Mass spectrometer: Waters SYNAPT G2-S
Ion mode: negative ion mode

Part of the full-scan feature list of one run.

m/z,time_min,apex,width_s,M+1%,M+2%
348.091,6.36,9.0e3,9,-,-
484.985,6.36,8.7e3,6,25,-
560.981,6.36,8.6e3,8,21,21
463.055,6.36,8.1e3,6,20,-
273.146,6.36,6.7e3,5,-,-
567.989,6.36,6.2e3,8,30,-
749.990,6.36,5.7e3,6,35,-
649.086,6.36,5.0e3,6,31,-
107.049,6.36,4.0e3,7,-,-
730.995,6.36,3.9e3,9,33,-
530.969,6.36,3.7e3,5,-,-
283.050,6.36,3.6e3,4,-,-
511.975,6.36,3.6e3,9,-,-
252.979,6.36,3.4e3,10,-,-
347.093,6.38,2.8e4,5,-,-
566.989,6.38,7.9e3,8,-,-
331.061,6.38,7.1e3,4,-,-
291.018,6.38,5.2e3,5,-,-
664.956,6.38,4.4e3,6,-,-
536.978,6.38,3.4e3,6,47,-
499.001,6.38,3.3e3,12,-,-
282.990,6.40,1.8e4,9,-,-
402.099,6.40,1.8e4,5,-,-
380.958,6.40,1.5e4,10,12,12
615.110,6.40,1.2e4,5,-,-
707.062,6.40,1.0e4,5,30,-
517.985,6.40,6.1e3,9,38,-
664.116,6.40,5.7e3,5,-,-
313.094,6.40,5.6e3,6,20,-
307.104,6.40,4.9e3,6,-,-
245.097,6.40,4.4e3,5,-,-
402.940,6.40,3.7e3,9,-,-
239.000,6.40,3.6e3,9,-,-
310.042,6.40,3.5e3,6,-,-
246.098,6.42,2.1e4,6,-,-
357.084,6.42,1.5e4,6,17,-
391.119,6.42,1.4e4,6,25,-
285.062,6.42,1.0e4,5,-,-
445.044,6.42,9.6e3,5,-,-
376.040,6.42,7.8e3,5,-,-
